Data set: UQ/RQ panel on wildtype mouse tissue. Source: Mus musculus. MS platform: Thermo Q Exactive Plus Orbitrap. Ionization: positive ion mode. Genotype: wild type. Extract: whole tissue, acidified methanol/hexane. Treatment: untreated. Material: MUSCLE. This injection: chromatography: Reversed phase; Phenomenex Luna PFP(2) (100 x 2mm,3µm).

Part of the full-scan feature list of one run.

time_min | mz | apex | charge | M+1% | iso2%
9.25 | 810.554 | 2.2e4 | - | - | -
9.25 | 777.572 | 2.1e4 | - | - | -
9.25 | 860.690 | 2.1e4 | - | - | -
9.25 | 844.698 | 2.0e4 | - | - | -
9.25 | 903.649 | 3.4e4 | - | - | -
9.25 | 677.480 | 3.4e4 | - | - | -
9.25 | 945.733 | 4.1e4 | - | - | -
9.25 | 928.707 | 3.8e4 | - | - | -
9.25 | 732.550 | 3.1e4 | - | - | -
9.25 | 731.406 | 2.1e4 | - | - | -
9.25 | 830.638 | 2.1e4 | - | - | -
9.25 | 970.739 | 2.1e4 | - | - | -
9.25 | 758.580 | 2.0e4 | - | - | -
9.26 | 839.649 | 3.9e4 | - | - | -
9.26 | 837.586 | 3.5e4 | - | - | -
9.26 | 836.574 | 2.6e4 | - | - | -
9.26 | 864.635 | 2.4e4 | - | - | -
9.26 | 962.722 | 2.0e4 | - | - | -
9.26 | 838.608 | 2.0e4 | - | - | -
9.26 | 843.685 | 3.2e4 | - | - | -
9.26 | 679.474 | 3.1e4 | - | - | -
9.26 | 675.506 | 2.9e4 | - | - | -
9.26 | 815.641 | 2.8e4 | - | - | -
9.26 | 629.608 | 2.8e4 | - | - | -
9.26 | 965.722 | 2.6e4 | - | - | -
9.26 | 902.680 | 2.6e4 | - | - | -
9.26 | 821.608 | 2.3e4 | - | - | -
9.26 | 954.739 | 2.2e4 | - | - | -
9.26 | 702.411 | 2.1e4 | - | - | -
9.26 | 957.700 | 2.1e4 | - | - | -
9.26 | 831.626 | 2.0e4 | - | - | -
9.27 | 963.708 | 2.1e4 | - | - | -
9.27 | 737.548 | 2.3e4 | - | - | -
9.27 | 800.572 | 2.2e4 | - | - | -
9.28 | 858.664 | 3.9e4 | - | - | -
9.28 | 793.561 | 2.8e4 | - | - | -
9.28 | 658.510 | 2.7e4 | - | - | -
9.28 | 877.599 | 2.2e4 | - | - | -
9.28 | 755.565 | 2.2e4 | - | - | -
9.28 | 707.478 | 2.4e4 | - | - | -
9.28 | 815.655 | 2.4e4 | - | - | -
9.28 | 683.446 | 2.3e4 | - | - | -
9.28 | 701.400 | 4.3e4 | - | - | -
9.28 | 823.575 | 2.0e4 | - | - | -
9.29 | 649.445 | 4.3e4 | - | - | -
9.29 | 926.704 | 4.3e4 | - | - | -
9.29 | 814.638 | 3.7e4 | - | - | -
9.29 | 950.685 | 3.4e4 | - | - | -
9.29 | 963.723 | 3.2e4 | - | - | -
9.29 | 673.484 | 3.1e4 | - | - | -
9.29 | 840.686 | 3.0e4 | - | - | -
9.29 | 825.589 | 2.8e4 | - | - | -
9.29 | 957.699 | 2.8e4 | - | - | -
9.29 | 903.639 | 2.6e4 | - | - | -
9.29 | 828.616 | 2.5e4 | - | - | -
9.29 | 748.541 | 2.3e4 | - | - | -
9.29 | 789.601 | 2.2e4 | - | - | -
9.29 | 630.785 | 2.2e4 | - | - | -
9.29 | 758.589 | 2.0e4 | - | - | -
9.29 | 761.579 | 2.2e4 | - | - | -
9.29 | 797.547 | 2.6e4 | - | - | -
9.29 | 847.637 | 2.4e4 | - | - | -
9.29 | 702.415 | 2.0e4 | - | - | -
9.30 | 879.601 | 5.3e4 | - | - | -
9.30 | 811.578 | 3.9e4 | - | - | -
9.30 | 947.715 | 3.8e4 | - | - | -
9.30 | 677.475 | 3.7e4 | - | - | -
9.30 | 825.574 | 2.7e4 | - | - | -
9.30 | 851.575 | 2.2e4 | - | - | -
9.30 | 784.590 | 2.0e4 | - | - | -
9.30 | 969.739 | 2.9e4 | - | - | -
9.30 | 675.496 | 2.7e4 | - | - | -
9.30 | 815.638 | 2.4e4 | - | - | -
9.30 | 847.625 | 2.7e4 | - | - | -
9.30 | 902.690 | 2.6e4 | - | - | -
9.31 | 786.590 | 2.8e4 | - | - | -
9.31 | 899.740 | 5.5e4 | - | - | -
9.31 | 855.639 | 5.4e4 | - | - | -
9.31 | 799.570 | 4.7e4 | - | - | -
9.31 | 906.656 | 4.6e4 | - | - | -
9.31 | 949.683 | 4.5e4 | - | - | -
9.31 | 916.695 | 4.0e4 | - | - | -
9.31 | 839.661 | 4.0e4 | - | - | -
9.31 | 673.487 | 3.8e4 | 1 | 56 | -
9.31 | 955.738 | 3.3e4 | - | - | -
9.31 | 959.712 | 3.2e4 | - | - | -
9.31 | 671.470 | 2.9e4 | - | - | -
9.31 | 814.648 | 2.9e4 | - | - | -
9.31 | 838.601 | 2.4e4 | - | - | -
9.31 | 971.742 | 2.3e4 | - | - | -
9.31 | 651.447 | 2.2e4 | - | - | -
9.31 | 809.565 | 2.0e4 | - | - | -
9.31 | 968.708 | 2.0e4 | - | - | -
9.31 | 973.739 | 2.0e4 | - | - | -
9.32 | 827.597 | 3.8e4 | 1 | 43 | -
9.32 | 757.467 | 3.5e4 | 1 | 39 | -
9.32 | 629.614 | 3.4e4 | - | - | -
9.32 | 853.603 | 2.6e4 | - | - | -
9.32 | 789.617 | 2.6e4 | - | - | -
9.32 | 681.494 | 2.5e4 | - | - | -
9.32 | 623.377 | 2.4e4 | - | - | -
9.32 | 963.736 | 2.4e4 | - | - | -
9.32 | 638.613 | 2.3e4 | - | - | -
9.32 | 704.513 | 2.1e4 | - | - | -
9.32 | 650.437 | 2.0e4 | - | - | -
9.32 | 707.488 | 2.0e4 | - | - | -
9.32 | 947.731 | 3.5e4 | - | - | -
9.32 | 759.575 | 3.1e4 | - | - | -
9.32 | 683.432 | 2.1e4 | - | - | -
9.32 | 817.471 | 4.4e4 | - | - | -
9.32 | 901.682 | 2.9e4 | 1 | 87 | -
9.32 | 965.723 | 2.8e4 | - | - | -
9.32 | 969.728 | 2.6e4 | - | - | -
9.32 | 971.750 | 2.4e4 | - | - | -
9.32 | 815.653 | 2.4e4 | - | - | -
9.32 | 753.498 | 2.3e4 | - | - | -
9.32 | 930.689 | 2.3e4 | - | - | -
9.32 | 849.587 | 2.1e4 | - | - | -
9.33 | 649.451 | 3.8e4 | - | - | -
9.33 | 727.470 | 2.1e4 | - | - | -
9.33 | 733.550 | 2.0e4 | - | - | -
9.33 | 777.581 | 2.1e4 | - | - | -
9.33 | 820.602 | 2.5e4 | - | - | -
9.33 | 879.746 | 2.4e4 | 1 | 80 | -
9.33 | 902.693 | 2.1e4 | - | - | -
9.33 | 616.591 | 3.4e4 | 1 | 18 | -
9.33 | 645.446 | 3.2e4 | - | - | -
9.33 | 793.573 | 2.4e4 | - | - | -
9.33 | 605.538 | 2.1e4 | - | - | -
9.33 | 769.598 | 2.0e4 | - | - | -
9.34 | 843.686 | 3.3e4 | - | - | -
9.34 | 675.499 | 3.1e4 | - | - | -
9.34 | 783.587 | 2.1e4 | - | - | -
9.34 | 855.647 | 4.2e4 | - | - | -
9.34 | 880.630 | 2.9e4 | - | - | -
9.34 | 888.734 | 2.6e4 | - | - | -
9.34 | 761.572 | 2.3e4 | - | - | -
9.34 | 696.655 | 2.3e4 | - | - | -
9.34 | 727.465 | 2.3e4 | - | - | -
9.35 | 901.693 | 3.1e4 | - | - | -
9.35 | 683.448 | 2.6e4 | - | - | -
9.35 | 971.729 | 2.4e4 | - | - | -
9.35 | 810.563 | 2.1e4 | - | - | -
9.35 | 900.674 | 2.4e4 | - | - | -
9.36 | 650.446 | 2.2e4 | - | - | -
9.36 | 837.584 | 3.2e4 | - | - | -
9.36 | 608.577 | 2.9e4 | - | - | -
9.36 | 864.625 | 2.6e4 | - | - | -
9.36 | 671.463 | 2.6e4 | - | - | -
9.36 | 825.567 | 2.2e4 | - | - | -
9.36 | 838.605 | 2.2e4 | - | - | -
9.36 | 753.497 | 2.1e4 | - | - | -
9.36 | 797.562 | 2.0e4 | - | - | -
9.36 | 792.550 | 2.0e4 | - | - | -
9.37 | 926.691 | 4.4e4 | - | - | -
9.37 | 942.725 | 3.8e4 | - | - | -
9.37 | 872.748 | 3.7e4 | - | - | -
9.37 | 814.648 | 3.4e4 | - | - | -
9.37 | 952.697 | 3.1e4 | - | - | -
9.37 | 955.724 | 2.7e4 | - | - | -
9.37 | 880.605 | 2.6e4 | - | - | -
9.37 | 902.676 | 2.5e4 | - | - | -
9.37 | 815.638 | 2.4e4 | 1 | 63 | -
9.37 | 699.395 | 2.3e4 | - | - | -
9.37 | 812.620 | 2.3e4 | - | - | -
9.37 | 851.584 | 2.3e4 | - | - | -
9.37 | 825.592 | 2.3e4 | - | - | -
9.37 | 967.692 | 3.3e4 | 1 | 41 | -
9.37 | 748.538 | 2.5e4 | - | - | -
9.37 | 707.475 | 2.1e4 | - | - | -
9.37 | 942.741 | 2.7e4 | - | - | -
9.37 | 830.633 | 2.2e4 | - | - | -
9.38 | 788.609 | 2.9e4 | - | - | -
9.39 | 899.736 | 5.0e4 | - | - | -
9.39 | 829.619 | 2.8e4 | - | - | -
9.39 | 954.729 | 2.8e4 | - | - | -
9.39 | 969.728 | 2.8e4 | - | - | -
9.39 | 723.509 | 2.2e4 | - | - | -
9.39 | 600.471 | 2.1e4 | - | - | -
9.39 | 877.738 | 2.0e4 | 1 | 79 | -
9.39 | 948.721 | 2.0e4 | - | - | -
9.39 | 899.721 | 5.3e4 | - | - | -
9.39 | 631.642 | 5.0e4 | - | - | -
9.39 | 949.691 | 4.9e4 | 1 | 58 | -
9.39 | 945.729 | 4.8e4 | - | - | -
9.39 | 926.706 | 4.3e4 | - | - | -
9.39 | 840.679 | 4.2e4 | - | - | -
9.39 | 649.447 | 4.0e4 | - | - | -
9.39 | 605.411 | 3.8e4 | - | - | -
9.39 | 842.695 | 3.5e4 | - | - | -
9.39 | 675.502 | 3.5e4 | - | - | -
9.39 | 645.452 | 3.4e4 | - | - | -
9.39 | 901.679 | 3.2e4 | 1 | 86 | -
9.39 | 677.479 | 3.2e4 | - | - | -
9.39 | 961.723 | 2.9e4 | 1 | 63 | -
9.39 | 770.629 | 2.9e4 | - | - | -
9.39 | 635.428 | 2.6e4 | - | - | -
9.39 | 761.584 | 2.5e4 | - | - | -
9.39 | 830.646 | 2.4e4 | - | - | -
9.39 | 602.600 | 2.3e4 | - | - | -
